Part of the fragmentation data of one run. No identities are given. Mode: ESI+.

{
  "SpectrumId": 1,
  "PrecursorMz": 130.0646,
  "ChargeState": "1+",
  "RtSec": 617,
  "peak_list": [[74.098, 38], [84.112, 100], [86.123, 12], [87.057, 25], [99.119, 7], [101.076, 5], [102.136, 24], [103.139, 35], [112.100, 29], [113.107, 10]]
}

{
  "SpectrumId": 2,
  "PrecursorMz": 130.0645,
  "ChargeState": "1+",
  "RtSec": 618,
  "peak_list": [[58.081, 3], [74.054, 50], [84.081, 100], [85.089, 11], [86.085, 10], [87.011, 24], [98.127, 14], [99.047, 7], [101.049, 7], [103.126, 23], [112.132, 31]]
}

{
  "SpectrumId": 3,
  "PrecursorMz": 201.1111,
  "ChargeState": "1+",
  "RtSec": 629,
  "peak_list": [[101.093, 3], [111.070, 24], [129.050, 85], [145.056, 3], [147.071, 5], [153.151, 2], [159.148, 3], [169.061, 7], [173.076, 8], [174.149, 2], [183.116, 100]]
}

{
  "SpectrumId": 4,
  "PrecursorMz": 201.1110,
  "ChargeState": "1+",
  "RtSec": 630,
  "peak_list": [[101.118, 4], [111.094, 25], [129.063, 89], [147.128, 7], [155.057, 2], [157.072, 3], [159.130, 5], [165.146, 3], [169.110, 7], [173.116, 10], [183.097, 100]]
}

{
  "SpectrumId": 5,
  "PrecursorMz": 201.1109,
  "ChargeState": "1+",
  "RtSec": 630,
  "peak_list": [[101.139, 4], [111.104, 28], [129.044, 87], [145.177, 5], [147.009, 9], [155.175, 3], [159.076, 3], [165.031, 2], [169.084, 5], [173.176, 6], [174.158, 2], [183.068, 100], [184.093, 2]]
}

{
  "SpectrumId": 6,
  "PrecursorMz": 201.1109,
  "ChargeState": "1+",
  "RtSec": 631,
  "peak_list": [[111.093, 21], [129.060, 71], [145.178, 3], [147.072, 9], [155.122, 4], [157.118, 3], [159.149, 4], [165.111, 3], [169.011, 5], [173.199, 9], [183.093, 100]]
}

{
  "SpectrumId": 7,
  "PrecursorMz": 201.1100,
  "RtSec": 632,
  "peak_list": [[111.080, 24], [129.071, 86], [145.097, 4], [147.077, 8], [155.087, 2], [157.118, 3], [165.175, 4], [169.094, 6], [171.086, 3], [173.159, 7], [174.153, 2], [183.076, 100], [183.998, 3]]
}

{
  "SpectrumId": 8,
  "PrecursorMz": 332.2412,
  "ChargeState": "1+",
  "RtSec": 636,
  "peak_list": [[103.035, 6], [107.132, 4], [144.091, 10], [145.004, 86], [153.100, 67], [171.121, 21], [204.189, 4], [237.163, 3], [255.195, 100], [273.205, 95], [286.142, 4], [287.287, 3], [300.252, 5], [301.234, 6], [314.263, 14], [315.222, 21], [316.250, 7], [317.273, 3]]
}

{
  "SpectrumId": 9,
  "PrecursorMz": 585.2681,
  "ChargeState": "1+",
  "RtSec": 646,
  "peak_list": [[225.797, 6], [239.850, 5], [267.239, 3], [267.942, 13], [271.819, 4], [281.824, 3], [282.842, 15], [285.114, 7], [285.769, 60], [300.077, 49], [449.419, 5], [456.395, 5], [462.400, 5], [508.415, 3], [524.398, 6], [550.335, 18], [568.240, 100], [569.108, 46]]
}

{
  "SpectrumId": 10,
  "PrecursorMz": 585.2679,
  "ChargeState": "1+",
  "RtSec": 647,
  "peak_list": [[227.809, 4], [239.817, 6], [267.784, 18], [271.728, 5], [282.034, 5], [282.753, 15], [286.798, 6], [299.284, 57], [299.896, 84], [449.391, 6], [456.391, 6], [462.406, 6], [524.364, 7], [532.343, 3], [550.404, 18], [551.429, 3], [568.161, 100], [568.998, 77]]
}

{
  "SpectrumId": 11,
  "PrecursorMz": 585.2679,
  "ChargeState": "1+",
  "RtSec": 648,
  "peak_list": [[225.809, 8], [267.783, 19], [271.813, 5], [281.985, 6], [282.846, 16], [285.012, 8], [300.057, 58], [301.367, 15], [449.359, 6], [456.342, 6], [462.349, 6], [508.350, 3], [524.314, 7], [532.322, 3], [550.341, 20], [551.307, 3], [568.086, 100], [568.937, 84]]
}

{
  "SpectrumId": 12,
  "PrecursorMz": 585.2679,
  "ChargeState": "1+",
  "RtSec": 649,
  "peak_list": [[225.753, 8], [227.843, 4], [239.865, 6], [267.833, 19], [271.823, 5], [282.850, 19], [285.100, 9], [285.703, 68], [286.813, 7], [297.675, 7], [300.088, 65], [449.473, 6], [456.423, 6], [462.434, 6], [524.362, 7], [550.329, 22], [568.154, 100], [569.012, 79]]
}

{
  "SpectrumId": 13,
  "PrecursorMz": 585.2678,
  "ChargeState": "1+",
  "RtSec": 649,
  "peak_list": [[225.770, 8], [281.712, 3], [286.686, 5], [301.359, 11], [412.359, 3], [432.329, 2], [449.336, 6], [450.368, 3], [456.324, 6], [462.331, 5], [490.349, 2], [508.346, 2], [524.299, 6], [525.302, 2], [532.268, 3], [550.320, 16], [568.069, 100], [568.912, 77]]
}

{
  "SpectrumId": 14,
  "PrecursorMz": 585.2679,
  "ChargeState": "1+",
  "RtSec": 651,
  "peak_list": [[281.705, 3], [299.203, 69], [299.837, 74], [301.362, 11], [412.386, 2], [432.377, 2], [449.380, 5], [450.374, 2], [456.339, 5], [462.327, 5], [508.342, 2], [524.353, 5], [532.290, 2], [550.330, 15], [566.583, 3], [567.947, 68], [568.692, 100], [569.415, 5]]
}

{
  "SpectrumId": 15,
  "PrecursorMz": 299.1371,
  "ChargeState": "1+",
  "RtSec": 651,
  "peak_list": [[198.128, 5], [211.191, 6], [212.168, 5], [225.149, 4], [226.140, 9], [238.208, 7], [239.236, 15], [240.228, 18], [253.218, 5], [254.208, 15], [255.226, 13], [256.240, 7], [257.231, 14], [271.241, 100], [272.231, 9], [281.221, 9], [282.228, 16], [284.205, 26]]
}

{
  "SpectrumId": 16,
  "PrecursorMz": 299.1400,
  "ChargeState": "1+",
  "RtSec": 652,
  "peak_list": [[198.112, 6], [211.126, 5], [212.149, 6], [225.114, 5], [226.158, 10], [238.189, 7], [239.189, 16], [240.196, 18], [253.233, 5], [254.194, 18], [255.212, 13], [256.192, 7], [257.227, 15], [271.234, 100], [272.189, 10], [281.233, 9], [282.199, 17], [284.182, 26]]
}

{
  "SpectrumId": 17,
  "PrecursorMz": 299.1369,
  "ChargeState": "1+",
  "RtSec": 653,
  "peak_list": [[211.161, 6], [212.182, 6], [225.197, 6], [226.179, 12], [227.178, 5], [238.197, 7], [239.197, 17], [240.201, 21], [253.261, 5], [254.237, 18], [255.239, 14], [256.238, 7], [257.238, 14], [271.263, 100], [272.217, 13], [281.271, 10], [282.231, 16], [284.227, 29]]
}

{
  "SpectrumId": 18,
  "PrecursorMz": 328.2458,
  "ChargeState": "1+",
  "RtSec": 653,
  "peak_list": [[149.154, 11], [167.137, 17], [269.254, 100], [283.240, 2], [310.277, 3]]
}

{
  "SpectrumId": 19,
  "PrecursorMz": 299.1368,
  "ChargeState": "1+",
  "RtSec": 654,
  "peak_list": [[198.130, 5], [211.204, 5], [212.170, 6], [225.228, 7], [226.192, 12], [227.210, 5], [238.225, 6], [239.253, 17], [240.227, 20], [254.217, 15], [255.248, 16], [256.215, 8], [257.258, 17], [271.296, 100], [272.271, 13], [281.258, 10], [282.242, 16], [284.242, 28]]
}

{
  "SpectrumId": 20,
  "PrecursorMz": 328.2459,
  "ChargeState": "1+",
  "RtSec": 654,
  "peak_list": [[144.113, 2], [149.142, 11], [167.158, 16], [185.204, 3], [269.226, 100], [310.290, 4]]
}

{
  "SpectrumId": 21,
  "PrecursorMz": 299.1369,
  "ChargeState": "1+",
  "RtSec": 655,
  "peak_list": [[198.102, 6], [212.160, 7], [225.146, 7], [226.160, 14], [227.181, 5], [238.157, 7], [239.186, 19], [240.201, 22], [253.231, 5], [254.243, 17], [255.227, 17], [256.193, 7], [257.186, 17], [271.217, 100], [272.223, 11], [281.243, 10], [282.195, 17], [284.187, 29]]
}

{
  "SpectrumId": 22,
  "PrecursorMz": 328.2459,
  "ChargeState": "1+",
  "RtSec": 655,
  "peak_list": [[144.143, 2], [149.139, 11], [167.149, 16], [185.211, 3], [269.220, 100], [310.317, 4]]
}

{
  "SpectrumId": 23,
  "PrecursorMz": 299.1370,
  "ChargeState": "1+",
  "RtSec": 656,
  "peak_list": [[198.207, 7], [212.136, 9], [225.151, 9], [226.148, 13], [227.169, 6], [238.170, 6], [239.213, 20], [240.191, 24], [253.218, 6], [254.204, 17], [255.247, 19], [256.209, 8], [257.200, 19], [271.214, 100], [272.207, 13], [281.256, 12], [282.212, 16], [284.205, 28]]
}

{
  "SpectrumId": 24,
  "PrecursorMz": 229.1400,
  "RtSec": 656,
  "peak_list": [[111.075, 7], [129.013, 36], [141.108, 5], [145.106, 4], [147.135, 37], [169.145, 7], [173.142, 3], [179.154, 3], [183.155, 5], [185.025, 2], [187.091, 9], [193.037, 9], [194.167, 3], [197.047, 14], [201.169, 3], [211.131, 100], [212.198, 4], [214.209, 3]]
}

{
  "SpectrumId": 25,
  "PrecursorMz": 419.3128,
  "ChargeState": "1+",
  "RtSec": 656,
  "peak_list": [[127.123, 38], [149.023, 18], [167.135, 3], [266.149, 15], [273.253, 3], [275.171, 100], [293.236, 40], [348.089, 4], [363.407, 4], [373.283, 3], [374.314, 5], [375.243, 8], [376.364, 3], [387.328, 6], [391.254, 13], [401.352, 26], [402.363, 9], [404.307, 8]]
}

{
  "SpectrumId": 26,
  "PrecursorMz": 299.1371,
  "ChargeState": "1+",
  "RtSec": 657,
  "peak_list": [[198.122, 6], [212.171, 8], [225.151, 8], [226.170, 14], [227.164, 6], [238.191, 7], [239.195, 21], [240.196, 24], [253.224, 7], [254.220, 14], [255.225, 19], [256.232, 8], [257.198, 18], [271.225, 100], [272.240, 14], [281.209, 13], [282.205, 17], [284.209, 26]]
}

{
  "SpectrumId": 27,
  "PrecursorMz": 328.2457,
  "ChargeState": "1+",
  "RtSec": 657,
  "peak_list": [[149.141, 11], [167.155, 16], [185.156, 3], [269.254, 100], [282.158, 2], [283.189, 3], [296.366, 2], [310.338, 6]]
}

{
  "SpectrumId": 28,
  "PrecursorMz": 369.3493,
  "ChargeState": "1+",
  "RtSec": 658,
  "peak_list": [[135.150, 64], [147.153, 57], [149.150, 38], [161.161, 83], [175.187, 46], [189.164, 54], [203.185, 56], [215.209, 52], [217.242, 27], [219.267, 32], [229.228, 39], [233.264, 67], [243.270, 100], [257.301, 80], [259.325, 73], [273.340, 56], [287.341, 66], [313.348, 30]]
}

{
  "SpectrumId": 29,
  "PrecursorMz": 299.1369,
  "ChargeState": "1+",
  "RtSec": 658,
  "peak_list": [[198.089, 6], [212.129, 9], [225.102, 10], [226.113, 18], [227.126, 9], [238.163, 6], [239.148, 20], [240.162, 25], [253.178, 8], [254.173, 16], [255.175, 23], [256.168, 8], [257.189, 23], [271.174, 100], [272.185, 12], [281.206, 18], [282.155, 17], [284.159, 27]]
}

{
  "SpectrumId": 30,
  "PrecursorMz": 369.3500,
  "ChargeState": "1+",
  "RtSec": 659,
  "peak_list": [[135.163, 55], [147.163, 55], [149.177, 34], [161.176, 80], [175.173, 45], [189.180, 52], [203.172, 51], [215.218, 48], [217.188, 24], [219.260, 25], [229.247, 32], [233.282, 69], [243.253, 100], [247.300, 26], [257.309, 58], [259.316, 65], [273.336, 45], [313.386, 25]]
}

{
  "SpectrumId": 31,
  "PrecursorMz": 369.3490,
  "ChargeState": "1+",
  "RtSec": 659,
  "peak_list": [[135.132, 61], [147.126, 56], [149.132, 35], [161.153, 76], [175.148, 43], [189.103, 53], [203.160, 60], [215.199, 50], [219.200, 31], [229.205, 39], [233.262, 73], [243.247, 100], [247.266, 26], [257.266, 71], [259.287, 69], [273.329, 48], [287.350, 61], [313.259, 24]]
}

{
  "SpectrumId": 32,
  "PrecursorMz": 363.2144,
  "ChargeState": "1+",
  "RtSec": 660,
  "peak_list": [[121.115, 11], [223.206, 5], [225.223, 6], [241.244, 8], [249.236, 8], [251.225, 9], [267.240, 29], [269.252, 14], [279.272, 8], [281.281, 16], [285.289, 5], [291.262, 16], [297.303, 23], [299.306, 6], [309.316, 61], [315.317, 7], [327.307, 100], [345.331, 55]]
}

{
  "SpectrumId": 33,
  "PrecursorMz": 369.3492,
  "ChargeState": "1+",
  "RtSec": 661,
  "peak_list": [[135.124, 55], [147.126, 58], [149.152, 39], [161.134, 89], [175.161, 50], [189.226, 61], [203.165, 50], [215.194, 50], [217.215, 26], [219.219, 27], [229.165, 36], [233.257, 69], [243.240, 100], [247.279, 31], [257.282, 66], [259.291, 77], [273.304, 51], [313.387, 25]]
}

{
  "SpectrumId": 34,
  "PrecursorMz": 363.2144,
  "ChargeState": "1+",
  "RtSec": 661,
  "peak_list": [[121.128, 11], [147.129, 5], [223.284, 5], [241.256, 7], [249.260, 8], [251.228, 8], [267.274, 25], [269.268, 16], [279.288, 8], [281.279, 15], [285.313, 6], [291.274, 16], [297.292, 21], [299.314, 6], [309.312, 60], [315.312, 8], [327.329, 100], [345.349, 62]]
}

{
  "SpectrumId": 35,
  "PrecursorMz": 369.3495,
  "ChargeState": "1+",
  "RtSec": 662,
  "peak_list": [[135.131, 58], [147.094, 54], [149.169, 37], [161.140, 80], [175.148, 45], [189.235, 51], [203.167, 52], [215.172, 53], [219.248, 29], [229.197, 36], [233.255, 65], [243.261, 100], [247.279, 32], [257.258, 57], [259.298, 68], [273.298, 43], [287.350, 58], [313.370, 25]]
}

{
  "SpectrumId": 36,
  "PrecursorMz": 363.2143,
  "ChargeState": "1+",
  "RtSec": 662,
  "peak_list": [[121.115, 12], [223.161, 6], [241.231, 8], [249.221, 8], [251.240, 9], [267.277, 28], [269.240, 14], [279.263, 8], [281.265, 15], [285.279, 6], [291.280, 19], [297.277, 21], [299.292, 6], [309.292, 62], [315.281, 8], [327.311, 100], [335.173, 6], [345.320, 63]]
}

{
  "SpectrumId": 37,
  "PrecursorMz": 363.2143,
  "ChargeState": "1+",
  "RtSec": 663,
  "peak_list": [[121.112, 12], [223.213, 6], [225.255, 5], [241.238, 8], [249.225, 8], [251.252, 7], [267.277, 26], [269.293, 15], [279.286, 7], [281.280, 14], [285.269, 5], [291.276, 17], [297.328, 22], [309.319, 62], [315.312, 7], [327.339, 100], [335.283, 6], [345.338, 57]]
}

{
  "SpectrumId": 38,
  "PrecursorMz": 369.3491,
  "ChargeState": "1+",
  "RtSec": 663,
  "peak_list": [[135.129, 54], [147.124, 57], [149.160, 36], [161.122, 76], [175.151, 39], [189.155, 54], [203.169, 54], [215.187, 47], [219.237, 26], [229.208, 36], [233.264, 68], [243.267, 100], [247.303, 32], [257.269, 58], [259.295, 62], [273.339, 46], [287.357, 67], [313.358, 23]]
}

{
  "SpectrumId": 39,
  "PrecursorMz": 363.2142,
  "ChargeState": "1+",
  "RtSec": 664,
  "peak_list": [[121.105, 12], [223.264, 6], [225.235, 6], [241.218, 8], [249.227, 9], [251.231, 8], [267.255, 30], [269.249, 16], [279.206, 7], [281.249, 16], [285.255, 6], [291.261, 20], [297.259, 24], [299.305, 7], [309.272, 62], [315.283, 7], [327.290, 100], [345.246, 64]]
}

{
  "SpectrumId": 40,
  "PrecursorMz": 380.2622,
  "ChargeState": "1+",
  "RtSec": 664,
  "peak_list": [[121.044, 3], [135.043, 2], [139.021, 9], [153.016, 4], [167.029, 28], [181.040, 9], [183.039, 2], [209.090, 20], [210.082, 100], [279.244, 26], [280.205, 34], [336.313, 3], [362.293, 2]]
}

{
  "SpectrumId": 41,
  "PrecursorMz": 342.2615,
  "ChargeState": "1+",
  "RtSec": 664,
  "peak_list": [[121.109, 2], [144.138, 3], [157.154, 3], [163.137, 18], [181.173, 25], [199.136, 2], [283.261, 100], [310.321, 3], [324.296, 3]]
}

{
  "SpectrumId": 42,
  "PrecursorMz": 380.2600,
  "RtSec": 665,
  "peak_list": [[120.987, 2], [138.994, 8], [153.025, 6], [166.993, 23], [181.026, 11], [209.083, 21], [210.047, 100], [279.220, 19], [280.182, 24], [336.311, 2]]
}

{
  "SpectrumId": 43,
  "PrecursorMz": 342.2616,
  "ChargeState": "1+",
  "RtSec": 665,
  "peak_list": [[144.131, 3], [157.097, 2], [163.197, 19], [181.211, 27], [199.193, 2], [283.298, 100], [324.364, 3]]
}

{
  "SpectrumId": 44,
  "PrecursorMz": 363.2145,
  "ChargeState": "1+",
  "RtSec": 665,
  "peak_list": [[121.125, 11], [223.156, 6], [241.190, 8], [249.195, 8], [251.226, 8], [263.257, 5], [267.233, 29], [269.273, 16], [279.228, 9], [281.234, 15], [285.351, 5], [291.279, 20], [297.255, 22], [299.280, 6], [309.282, 61], [315.259, 7], [327.296, 100], [345.259, 61]]
}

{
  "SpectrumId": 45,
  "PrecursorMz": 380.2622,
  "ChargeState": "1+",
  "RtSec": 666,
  "peak_list": [[121.017, 3], [135.031, 3], [138.995, 7], [153.009, 5], [167.036, 18], [181.047, 10], [209.091, 19], [210.043, 100], [279.193, 15], [280.206, 23], [336.287, 2]]
}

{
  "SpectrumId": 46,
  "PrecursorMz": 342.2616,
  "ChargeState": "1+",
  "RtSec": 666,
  "peak_list": [[121.071, 2], [144.110, 3], [157.057, 2], [163.156, 15], [181.155, 25], [199.156, 2], [283.226, 100], [283.893, 2], [324.278, 3]]
}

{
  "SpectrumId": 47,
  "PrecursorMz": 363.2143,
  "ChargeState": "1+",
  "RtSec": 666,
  "peak_list": [[121.114, 12], [223.221, 6], [225.218, 5], [241.248, 8], [243.217, 4], [249.256, 6], [251.265, 8], [267.275, 29], [269.291, 15], [279.253, 8], [281.289, 15], [291.278, 19], [297.300, 23], [299.277, 5], [309.307, 62], [315.340, 6], [327.308, 100], [345.342, 57]]
}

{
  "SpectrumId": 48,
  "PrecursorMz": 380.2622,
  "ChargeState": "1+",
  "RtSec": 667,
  "peak_list": [[121.008, 2], [135.015, 2], [138.960, 7], [153.008, 5], [167.017, 17], [181.029, 10], [209.081, 21], [210.052, 100], [279.189, 12], [280.184, 18]]
}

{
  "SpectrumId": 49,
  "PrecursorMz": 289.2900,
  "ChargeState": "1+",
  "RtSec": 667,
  "peak_list": [[88.124, 26], [89.122, 3], [106.138, 100], [107.098, 9]]
}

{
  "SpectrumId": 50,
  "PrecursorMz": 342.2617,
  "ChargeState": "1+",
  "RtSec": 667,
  "peak_list": [[144.150, 2], [163.173, 12], [181.172, 20], [283.279, 100], [324.339, 4]]
}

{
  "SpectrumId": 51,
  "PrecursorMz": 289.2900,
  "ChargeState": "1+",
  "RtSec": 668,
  "peak_list": [[88.147, 27], [89.128, 4], [102.191, 3], [106.121, 100], [107.123, 14], [270.390, 20], [271.387, 13]]
}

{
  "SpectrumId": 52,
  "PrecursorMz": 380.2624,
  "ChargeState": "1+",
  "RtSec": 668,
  "peak_list": [[121.018, 2], [135.033, 2], [139.021, 6], [153.038, 5], [167.019, 14], [181.051, 11], [209.089, 22], [210.064, 100], [279.217, 9], [280.207, 14], [336.346, 3]]
}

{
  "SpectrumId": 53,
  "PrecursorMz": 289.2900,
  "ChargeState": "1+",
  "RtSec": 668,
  "peak_list": [[102.132, 3], [106.127, 100], [107.101, 12]]
}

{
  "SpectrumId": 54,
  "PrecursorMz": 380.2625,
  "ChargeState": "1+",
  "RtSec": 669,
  "peak_list": [[139.044, 5], [153.018, 5], [167.036, 10], [181.041, 11], [209.087, 22], [210.064, 100], [279.234, 6], [280.225, 10], [336.287, 3]]
}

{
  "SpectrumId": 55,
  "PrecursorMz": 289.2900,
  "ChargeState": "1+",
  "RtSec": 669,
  "peak_list": [[88.102, 33], [102.141, 11], [106.096, 100], [107.091, 11], [271.327, 31]]
}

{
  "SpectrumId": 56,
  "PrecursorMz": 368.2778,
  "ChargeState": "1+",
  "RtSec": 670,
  "peak_list": [[109.119, 5], [119.135, 8], [123.142, 12], [133.115, 14], [144.174, 4], [147.103, 11], [149.169, 3], [151.123, 4], [157.065, 11], [161.130, 6], [163.193, 8], [165.168, 8], [189.175, 100], [207.157, 43], [239.232, 4], [253.258, 4], [309.301, 17], [350.380, 3]]
}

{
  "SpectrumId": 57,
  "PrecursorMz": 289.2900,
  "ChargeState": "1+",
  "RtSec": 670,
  "peak_list": [[106.122, 100], [107.126, 8], [226.269, 3], [245.285, 3], [271.314, 41]]
}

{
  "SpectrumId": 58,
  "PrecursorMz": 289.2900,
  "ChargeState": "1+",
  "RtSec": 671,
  "peak_list": [[118.146, 33], [184.229, 23], [187.242, 17], [188.162, 48], [197.227, 19], [201.144, 63], [202.170, 100], [205.044, 23], [213.144, 26], [215.116, 30], [221.266, 18], [229.216, 33], [232.280, 25], [246.174, 29], [257.253, 43], [261.184, 80], [272.280, 30], [274.215, 65]]
}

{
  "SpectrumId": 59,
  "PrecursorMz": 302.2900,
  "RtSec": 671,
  "peak_list": [[104.121, 14], [131.145, 5], [132.150, 44], [141.154, 4], [150.129, 3], [155.164, 5], [158.196, 4], [159.183, 3], [173.202, 12], [183.191, 20], [201.191, 100], [202.178, 37], [207.262, 5], [219.245, 3], [220.234, 4], [225.283, 3], [228.272, 9], [285.276, 96]]
}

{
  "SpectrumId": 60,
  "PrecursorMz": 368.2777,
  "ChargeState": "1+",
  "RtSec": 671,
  "peak_list": [[133.145, 16], [137.091, 4], [144.139, 5], [147.131, 12], [151.157, 3], [157.066, 11], [161.169, 6], [163.211, 8], [165.182, 8], [189.175, 100], [207.190, 42], [225.164, 3], [227.252, 3], [239.213, 3], [253.217, 3], [309.304, 19], [350.347, 3], [351.301, 3]]
}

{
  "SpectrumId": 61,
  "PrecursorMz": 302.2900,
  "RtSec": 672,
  "peak_list": [[103.107, 3], [104.126, 12], [115.124, 3], [131.088, 5], [132.122, 39], [141.129, 4], [150.163, 4], [155.170, 4], [173.173, 13], [183.202, 20], [201.184, 100], [202.164, 35], [207.169, 4], [219.132, 4], [220.177, 4], [228.247, 9], [246.308, 17], [285.230, 74]]
}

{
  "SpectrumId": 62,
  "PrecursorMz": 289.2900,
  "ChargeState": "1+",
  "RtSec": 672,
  "peak_list": [[107.141, 100], [174.214, 3], [175.211, 3], [201.212, 5], [202.246, 14], [231.290, 7], [243.154, 6], [253.184, 3], [257.225, 6], [259.184, 3], [261.239, 4], [272.008, 40], [280.703, 2]]
}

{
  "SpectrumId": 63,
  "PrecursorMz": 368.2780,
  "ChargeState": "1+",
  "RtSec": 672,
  "peak_list": [[109.146, 6], [119.133, 6], [123.145, 10], [133.113, 16], [137.162, 4], [144.132, 5], [147.171, 11], [149.128, 3], [157.053, 10], [161.183, 6], [163.177, 7], [165.183, 11], [189.137, 100], [207.181, 41], [253.214, 3], [309.323, 23], [336.128, 5], [351.325, 3]]
}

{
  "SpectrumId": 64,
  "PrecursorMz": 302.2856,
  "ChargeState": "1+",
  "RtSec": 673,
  "peak_list": [[90.070, 4], [103.097, 6], [104.104, 17], [131.153, 9], [132.105, 48], [141.150, 4], [150.140, 5], [158.160, 6], [173.141, 14], [176.155, 4], [183.152, 22], [201.164, 100], [202.154, 40], [219.147, 3], [220.195, 5], [228.227, 8], [246.246, 19], [285.236, 49]]
}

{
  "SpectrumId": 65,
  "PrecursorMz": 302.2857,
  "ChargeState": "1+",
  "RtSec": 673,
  "peak_list": [[104.109, 23], [115.118, 3], [131.140, 16], [132.114, 65], [141.157, 4], [150.120, 6], [155.116, 4], [158.177, 10], [159.152, 3], [173.152, 13], [176.188, 7], [183.171, 21], [201.153, 100], [202.159, 44], [220.216, 5], [228.249, 10], [246.301, 17], [285.241, 39]]
}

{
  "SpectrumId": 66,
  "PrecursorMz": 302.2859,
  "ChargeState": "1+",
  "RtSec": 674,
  "peak_list": [[90.078, 4], [103.097, 11], [104.110, 26], [115.041, 4], [131.105, 20], [132.117, 86], [141.134, 5], [150.153, 8], [155.177, 5], [158.123, 12], [173.113, 13], [176.127, 10], [183.150, 23], [201.154, 100], [202.115, 42], [220.137, 4], [246.276, 16], [285.218, 30]]
}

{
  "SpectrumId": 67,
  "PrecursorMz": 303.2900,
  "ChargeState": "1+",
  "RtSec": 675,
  "peak_list": [[90.127, 4], [132.148, 100], [133.101, 8], [150.135, 9], [155.148, 4], [158.162, 16], [159.159, 5], [170.219, 4], [173.129, 11], [176.158, 12], [183.166, 17], [184.164, 5], [201.188, 78], [202.150, 41], [203.180, 4], [220.174, 4], [228.271, 7], [246.271, 13]]
}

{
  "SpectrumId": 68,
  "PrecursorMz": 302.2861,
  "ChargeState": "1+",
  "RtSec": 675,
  "peak_list": [[90.045, 4], [103.078, 14], [104.084, 30], [131.105, 22], [132.080, 89], [141.095, 5], [150.081, 7], [155.095, 6], [158.113, 14], [173.119, 13], [176.107, 10], [183.129, 22], [201.150, 100], [202.126, 42], [220.171, 5], [228.211, 9], [246.252, 18], [285.254, 24]]
}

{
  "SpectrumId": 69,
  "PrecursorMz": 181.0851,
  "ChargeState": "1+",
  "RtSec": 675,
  "peak_list": [[79.064, 5], [93.108, 8], [107.106, 9], [109.130, 6], [113.128, 3], [121.133, 9], [127.136, 2], [135.128, 21], [139.066, 46], [140.128, 2], [145.174, 3], [149.147, 4], [153.077, 94], [154.029, 4], [163.079, 100], [164.110, 3]]
}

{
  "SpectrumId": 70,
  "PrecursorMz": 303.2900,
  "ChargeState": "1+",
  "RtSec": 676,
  "peak_list": [[132.162, 100], [133.118, 11], [141.153, 3], [150.144, 8], [155.170, 4], [158.178, 16], [159.148, 4], [173.160, 9], [176.171, 11], [183.166, 14], [184.180, 5], [201.200, 65], [202.180, 42], [203.169, 5], [220.186, 4], [228.278, 6], [246.289, 12], [247.299, 2]]
}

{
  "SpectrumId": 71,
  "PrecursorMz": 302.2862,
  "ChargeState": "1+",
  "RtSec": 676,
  "peak_list": [[103.104, 14], [104.107, 38], [115.112, 4], [131.108, 27], [132.118, 100], [150.101, 9], [155.164, 6], [158.171, 14], [159.155, 3], [176.158, 13], [183.174, 22], [201.137, 100], [202.139, 48], [219.133, 4], [220.183, 5], [228.255, 12], [246.253, 20], [285.246, 21]]
}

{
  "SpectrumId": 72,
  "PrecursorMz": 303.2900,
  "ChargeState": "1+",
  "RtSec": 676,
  "peak_list": [[103.133, 14], [104.138, 36], [105.139, 3], [132.152, 100], [133.130, 12], [150.129, 7], [155.153, 4], [158.168, 16], [159.203, 5], [173.153, 8], [176.180, 12], [183.178, 14], [184.153, 5], [201.181, 62], [202.163, 43], [203.147, 6], [228.255, 6], [246.279, 10]]
}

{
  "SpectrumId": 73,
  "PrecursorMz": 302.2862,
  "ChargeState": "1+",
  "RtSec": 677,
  "peak_list": [[103.098, 13], [104.112, 33], [131.119, 27], [132.107, 100], [141.178, 4], [150.094, 9], [155.128, 6], [158.157, 17], [159.210, 4], [173.157, 12], [176.159, 13], [183.129, 18], [201.129, 100], [202.153, 41], [220.199, 5], [228.220, 10], [246.299, 13], [285.248, 13]]
}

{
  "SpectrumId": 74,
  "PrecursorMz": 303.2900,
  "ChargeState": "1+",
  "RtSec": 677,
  "peak_list": [[90.122, 4], [103.119, 14], [104.113, 37], [131.113, 27], [132.105, 100], [133.088, 11], [150.087, 8], [158.146, 16], [159.133, 4], [173.115, 7], [176.164, 11], [183.156, 12], [184.162, 4], [201.135, 54], [202.133, 38], [203.125, 5], [228.187, 5], [246.261, 10]]
}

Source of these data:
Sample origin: Homo sapiens
MS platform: LTQ Orbitrap Velos (Thermo Scientific)
Study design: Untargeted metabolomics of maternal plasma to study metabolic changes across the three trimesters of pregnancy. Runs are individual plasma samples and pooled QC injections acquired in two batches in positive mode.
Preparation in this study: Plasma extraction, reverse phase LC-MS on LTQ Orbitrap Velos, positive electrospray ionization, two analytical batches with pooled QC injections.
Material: maternal plasma
Data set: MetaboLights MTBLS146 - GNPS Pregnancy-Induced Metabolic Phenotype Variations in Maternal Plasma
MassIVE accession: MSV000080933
